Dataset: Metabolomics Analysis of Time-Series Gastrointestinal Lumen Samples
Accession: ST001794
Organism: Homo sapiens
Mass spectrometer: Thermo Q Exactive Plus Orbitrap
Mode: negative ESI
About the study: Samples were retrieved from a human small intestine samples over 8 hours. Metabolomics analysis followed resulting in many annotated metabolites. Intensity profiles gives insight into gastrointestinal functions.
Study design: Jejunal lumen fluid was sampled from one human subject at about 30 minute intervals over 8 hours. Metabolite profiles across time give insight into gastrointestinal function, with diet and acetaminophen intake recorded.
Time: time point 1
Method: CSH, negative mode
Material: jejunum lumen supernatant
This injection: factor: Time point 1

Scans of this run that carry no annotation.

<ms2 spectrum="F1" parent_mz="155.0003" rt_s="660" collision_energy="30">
<mz_values>71.885 72.992 73.028</mz_values>
<intensity_values>517 10000 1111</intensity_values>
</ms2>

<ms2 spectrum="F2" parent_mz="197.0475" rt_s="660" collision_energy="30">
<mz_values>115.038 115.075 136.078 154.946 176.929 178.925</mz_values>
<intensity_values>4285 7554 3984 9863 10000 5161</intensity_values>
</ms2>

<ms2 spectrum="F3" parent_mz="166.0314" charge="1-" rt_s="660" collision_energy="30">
<mz_values>148.021 166.033</mz_values>
<intensity_values>10000 6860</intensity_values>
</ms2>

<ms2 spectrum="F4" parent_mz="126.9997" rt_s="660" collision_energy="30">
<mz_values>74.029 80.304</mz_values>
<intensity_values>10000 7055</intensity_values>
</ms2>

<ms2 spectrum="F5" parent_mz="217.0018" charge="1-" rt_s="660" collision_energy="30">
<mz_values>132.980 156.942 174.991 198.164 217.002</mz_values>
<intensity_values>479 424 10000 297 7256</intensity_values>
</ms2>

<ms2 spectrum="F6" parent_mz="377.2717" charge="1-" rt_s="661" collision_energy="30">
<mz_values>70.396 80.428 82.143 88.716 101.326 138.360 154.735 272.270 288.336</mz_values>
<intensity_values>8472 8726 8613 8257 8281 9575 10000 8979 9077</intensity_values>
</ms2>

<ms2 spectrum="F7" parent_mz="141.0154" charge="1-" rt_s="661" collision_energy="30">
<mz_values>76.973 78.052 78.917 86.010 91.900 95.021 100.099 106.990 112.110 117.840</mz_values>
<intensity_values>9282 6899 7056 10000 6987 8306 7231 7471 7886 7295</intensity_values>
</ms2>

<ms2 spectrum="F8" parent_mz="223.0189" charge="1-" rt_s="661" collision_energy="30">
<mz_values>99.005 141.015 141.051 199.144</mz_values>
<intensity_values>387 10000 252 115</intensity_values>
</ms2>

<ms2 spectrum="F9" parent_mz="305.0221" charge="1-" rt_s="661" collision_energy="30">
<mz_values>99.005 141.015 141.050 197.104</mz_values>
<intensity_values>298 10000 556 318</intensity_values>
</ms2>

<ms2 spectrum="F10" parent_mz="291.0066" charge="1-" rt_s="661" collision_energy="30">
<mz_values>84.989 99.005 127.000 127.036 141.015 141.052 152.101 198.204 225.019 232.925</mz_values>
<intensity_values>143 187 10000 216 4785 439 114 519 103 153</intensity_values>
</ms2>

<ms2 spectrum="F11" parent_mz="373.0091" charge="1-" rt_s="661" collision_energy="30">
<mz_values>74.059 99.005 127.000 127.036 141.015 141.052 203.000 209.004 331.267</mz_values>
<intensity_values>104 119 10000 233 6714 491 129 468 984</intensity_values>
</ms2>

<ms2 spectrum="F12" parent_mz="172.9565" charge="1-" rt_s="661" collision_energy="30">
<mz_values>76.969 127.111 154.946 172.956</mz_values>
<intensity_values>147 123 10000 2080</intensity_values>
</ms2>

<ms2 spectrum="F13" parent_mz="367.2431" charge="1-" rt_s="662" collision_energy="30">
<mz_values>72.016 79.028 138.885 174.991 202.986 203.184 217.002</mz_values>
<intensity_values>710 593 788 1030 10000 768 7461</intensity_values>
</ms2>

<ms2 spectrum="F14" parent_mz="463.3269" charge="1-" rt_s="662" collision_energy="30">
<mz_values>71.955 204.088 217.002 403.304</mz_values>
<intensity_values>1026 1748 10000 5830</intensity_values>
</ms2>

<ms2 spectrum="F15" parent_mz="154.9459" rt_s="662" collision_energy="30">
<mz_values>72.992 73.028 87.007 154.946</mz_values>
<intensity_values>3140 347 181 10000</intensity_values>
</ms2>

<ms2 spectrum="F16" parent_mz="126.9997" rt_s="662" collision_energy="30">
<mz_values>126.904</mz_values>
<intensity_values>10000</intensity_values>
</ms2>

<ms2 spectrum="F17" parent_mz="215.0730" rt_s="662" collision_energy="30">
<mz_values>92.049 93.052 143.999 147.100 149.115 154.946 159.010 172.956 196.993 215.073</mz_values>
<intensity_values>104 248 220 593 1092 3909 108 716 408 10000</intensity_values>
</ms2>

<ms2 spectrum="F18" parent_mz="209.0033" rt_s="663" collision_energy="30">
<mz_values>76.968 84.011 84.989 88.933 99.005 127.000 127.036 141.015 166.983 191.055</mz_values>
<intensity_values>338 164 348 174 160 10000 287 2839 368 362</intensity_values>
</ms2>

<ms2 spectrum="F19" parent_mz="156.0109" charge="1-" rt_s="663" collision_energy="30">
<mz_values>71.924 78.972 79.980 92.049 156.011</mz_values>
<intensity_values>84 324 351 5107 10000</intensity_values>
</ms2>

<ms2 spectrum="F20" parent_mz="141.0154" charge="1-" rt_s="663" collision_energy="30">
<mz_values>76.816 87.180 103.267 103.808 109.270 119.624 134.068</mz_values>
<intensity_values>8091 8535 8794 10000 7954 9590 9292</intensity_values>
</ms2>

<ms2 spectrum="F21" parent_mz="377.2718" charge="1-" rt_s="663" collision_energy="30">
<mz_values>153.822 157.944 201.180 244.017 262.764 293.755 338.889 355.113</mz_values>
<intensity_values>10000 7725 9111 9395 9360 8350 7925 8608</intensity_values>
</ms2>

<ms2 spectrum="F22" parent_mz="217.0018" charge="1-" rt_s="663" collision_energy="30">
<mz_values>132.981 156.942 174.991 196.993 217.002</mz_values>
<intensity_values>487 484 10000 125 7095</intensity_values>
</ms2>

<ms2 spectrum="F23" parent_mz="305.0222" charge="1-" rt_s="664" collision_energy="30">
<mz_values>99.005 141.015 141.051</mz_values>
<intensity_values>117 10000 474</intensity_values>
</ms2>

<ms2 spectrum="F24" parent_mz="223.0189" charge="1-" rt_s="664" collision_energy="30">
<mz_values>99.005 141.015 141.051</mz_values>
<intensity_values>468 10000 167</intensity_values>
</ms2>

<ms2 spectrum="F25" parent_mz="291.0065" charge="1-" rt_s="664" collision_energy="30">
<mz_values>84.989 99.005 127.000 127.036 141.015 141.052 203.184 232.924 240.008 240.036</mz_values>
<intensity_values>123 145 10000 460 4707 242 216 441 108 114</intensity_values>
</ms2>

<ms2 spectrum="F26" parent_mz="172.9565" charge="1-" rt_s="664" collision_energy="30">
<mz_values>76.968 154.946 172.956</mz_values>
<intensity_values>216 10000 2095</intensity_values>
</ms2>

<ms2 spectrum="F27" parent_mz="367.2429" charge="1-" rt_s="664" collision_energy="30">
<mz_values>174.992 202.986 217.002 218.170 235.920</mz_values>
<intensity_values>711 10000 8130 698 777</intensity_values>
</ms2>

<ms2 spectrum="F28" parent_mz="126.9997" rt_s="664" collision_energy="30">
<mz_values>72.074 74.034 76.888 88.052 90.988 91.026 91.894 98.903 121.844 123.829</mz_values>
<intensity_values>7144 7164 8241 7114 7665 8206 7886 7194 9334 10000</intensity_values>
</ms2>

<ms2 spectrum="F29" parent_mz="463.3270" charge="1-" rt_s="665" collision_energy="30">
<mz_values>81.043 198.218 217.002 219.131 304.218 403.306</mz_values>
<intensity_values>875 2224 10000 1132 1102 6592</intensity_values>
</ms2>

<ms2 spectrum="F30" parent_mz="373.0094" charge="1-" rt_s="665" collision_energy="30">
<mz_values>127.000 127.036 141.015 141.052 197.180 209.003 222.937 254.905 304.203 331.265</mz_values>
<intensity_values>10000 449 7295 245 648 397 154 142 201 1194</intensity_values>
</ms2>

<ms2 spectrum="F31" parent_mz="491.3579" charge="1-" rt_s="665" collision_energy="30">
<mz_values>176.987 391.233 409.244</mz_values>
<intensity_values>2651 10000 5273</intensity_values>
</ms2>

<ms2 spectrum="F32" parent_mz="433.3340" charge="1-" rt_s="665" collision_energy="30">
<mz_values>104.953 118.968 195.019 198.065 304.199 331.267 340.254</mz_values>
<intensity_values>1868 3464 1798 10000 2808 3567 1783</intensity_values>
</ms2>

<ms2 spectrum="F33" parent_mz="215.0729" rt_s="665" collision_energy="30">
<mz_values>92.049 93.052 138.038 143.999 147.099 149.115 154.946 172.957 196.993 215.073</mz_values>
<intensity_values>84 200 111 229 535 1068 3843 534 346 10000</intensity_values>
</ms2>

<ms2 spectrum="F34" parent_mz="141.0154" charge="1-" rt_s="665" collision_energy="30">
<mz_values>99.919 100.943 105.871 123.947 132.002 137.169 139.039</mz_values>
<intensity_values>8047 8257 6997 8604 7700 10000 8472</intensity_values>
</ms2>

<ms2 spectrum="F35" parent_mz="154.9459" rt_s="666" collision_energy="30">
<mz_values>70.076 72.992 73.028 92.068 154.946</mz_values>
<intensity_values>133 2549 284 137 10000</intensity_values>
</ms2>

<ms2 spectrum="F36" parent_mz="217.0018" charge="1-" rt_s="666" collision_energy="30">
<mz_values>132.980 154.946 156.942 174.991 217.002</mz_values>
<intensity_values>397 124 413 10000 7056</intensity_values>
</ms2>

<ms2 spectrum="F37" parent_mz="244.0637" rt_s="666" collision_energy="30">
<mz_values>138.952 166.031 184.042</mz_values>
<intensity_values>242 1163 10000</intensity_values>
</ms2>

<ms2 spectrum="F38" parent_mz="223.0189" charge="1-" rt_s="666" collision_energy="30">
<mz_values>99.005 141.015 141.052 199.144</mz_values>
<intensity_values>352 10000 359 123</intensity_values>
</ms2>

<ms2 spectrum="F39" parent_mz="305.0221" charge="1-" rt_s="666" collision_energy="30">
<mz_values>99.005 112.984 141.015 141.052</mz_values>
<intensity_values>317 202 10000 334</intensity_values>
</ms2>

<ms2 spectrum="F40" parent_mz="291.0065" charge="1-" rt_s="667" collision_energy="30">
<mz_values>84.989 99.005 127.000 127.036 141.015 141.052 232.924</mz_values>
<intensity_values>103 132 10000 204 4153 164 168</intensity_values>
</ms2>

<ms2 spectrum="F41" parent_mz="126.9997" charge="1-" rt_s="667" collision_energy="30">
<mz_values>99.738 111.653</mz_values>
<intensity_values>10000 9898</intensity_values>
</ms2>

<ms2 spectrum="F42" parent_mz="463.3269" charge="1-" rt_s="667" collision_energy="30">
<mz_values>138.044 217.002 331.268 403.306</mz_values>
<intensity_values>1016 10000 2437 7734</intensity_values>
</ms2>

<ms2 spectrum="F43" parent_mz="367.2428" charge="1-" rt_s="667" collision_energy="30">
<mz_values>174.992 198.204 198.224 202.986 217.002 229.268 238.816</mz_values>
<intensity_values>1670 4211 1522 10000 7754 891 878</intensity_values>
</ms2>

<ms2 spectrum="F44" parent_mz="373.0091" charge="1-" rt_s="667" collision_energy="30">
<mz_values>127.000 127.037 141.015 141.051 163.070 203.197 209.003 222.936 223.020 331.266</mz_values>
<intensity_values>10000 260 7241 475 147 143 151 197 177 812</intensity_values>
</ms2>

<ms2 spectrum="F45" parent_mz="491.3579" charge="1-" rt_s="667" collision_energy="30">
<mz_values>74.882 156.045 162.926 182.041 239.147 391.235 409.245 466.511</mz_values>
<intensity_values>1646 1924 1627 1715 1855 10000 3638 2208</intensity_values>
</ms2>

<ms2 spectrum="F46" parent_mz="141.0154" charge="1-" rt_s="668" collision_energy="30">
<mz_values>87.739</mz_values>
<intensity_values>10000</intensity_values>
</ms2>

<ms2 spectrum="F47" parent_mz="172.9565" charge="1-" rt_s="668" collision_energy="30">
<mz_values>76.969 154.915 154.946 172.956</mz_values>
<intensity_values>172 116 10000 1931</intensity_values>
</ms2>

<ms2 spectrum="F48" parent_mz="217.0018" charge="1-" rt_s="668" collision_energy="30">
<mz_values>132.980 156.942 174.991 196.993 217.002</mz_values>
<intensity_values>504 440 10000 230 7407</intensity_values>
</ms2>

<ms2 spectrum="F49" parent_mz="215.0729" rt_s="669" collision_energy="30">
<mz_values>93.052 138.038 142.995 143.998 147.099 149.115 154.946 172.957 196.994 215.073</mz_values>
<intensity_values>137 136 112 138 464 1077 3472 619 431 10000</intensity_values>
</ms2>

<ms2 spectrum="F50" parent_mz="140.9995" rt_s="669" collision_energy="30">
<mz_values>80.694 119.997 120.258</mz_values>
<intensity_values>10000 7949 6514</intensity_values>
</ms2>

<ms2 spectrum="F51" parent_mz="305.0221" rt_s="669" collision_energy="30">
<mz_values>99.005 141.015 141.050</mz_values>
<intensity_values>227 10000 453</intensity_values>
</ms2>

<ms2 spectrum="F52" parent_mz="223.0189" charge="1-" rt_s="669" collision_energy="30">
<mz_values>99.005 141.015 141.052</mz_values>
<intensity_values>464 10000 261</intensity_values>
</ms2>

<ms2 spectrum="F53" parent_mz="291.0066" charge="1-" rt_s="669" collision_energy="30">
<mz_values>127.000 127.036 141.015 141.052 168.905 232.924</mz_values>
<intensity_values>10000 420 4700 128 111 219</intensity_values>
</ms2>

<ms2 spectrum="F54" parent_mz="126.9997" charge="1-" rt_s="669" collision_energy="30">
<mz_values>79.410 79.707 93.226 105.611 124.288 127.001</mz_values>
<intensity_values>8074 9820 10000 7759 9165 8034</intensity_values>
</ms2>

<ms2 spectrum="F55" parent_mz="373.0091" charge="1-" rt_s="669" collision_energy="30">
<mz_values>72.992 99.005 127.000 141.015 141.052 186.166 209.004 210.900 296.810 331.266</mz_values>
<intensity_values>175 137 10000 6636 293 112 251 131 133 930</intensity_values>
</ms2>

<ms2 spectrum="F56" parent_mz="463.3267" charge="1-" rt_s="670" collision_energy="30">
<mz_values>108.026 217.002 217.039 403.307</mz_values>
<intensity_values>791 10000 1300 5205</intensity_values>
</ms2>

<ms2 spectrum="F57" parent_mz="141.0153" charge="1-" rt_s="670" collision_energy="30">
<mz_values>94.266 95.574 97.597 136.825 139.306</mz_values>
<intensity_values>8652 8965 9121 9741 10000</intensity_values>
</ms2>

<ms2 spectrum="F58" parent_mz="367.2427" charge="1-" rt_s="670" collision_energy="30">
<mz_values>127.140 139.119 174.991 202.987 203.195 217.003</mz_values>
<intensity_values>892 851 1394 10000 1031 7617</intensity_values>
</ms2>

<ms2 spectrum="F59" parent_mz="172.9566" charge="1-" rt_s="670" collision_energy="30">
<mz_values>76.969 127.111 154.916 154.946 154.984 172.956</mz_values>
<intensity_values>168 107 119 10000 105 1908</intensity_values>
</ms2>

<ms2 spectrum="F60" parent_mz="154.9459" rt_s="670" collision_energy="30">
<mz_values>72.992 73.028 94.979 154.946</mz_values>
<intensity_values>2722 588 215 10000</intensity_values>
</ms2>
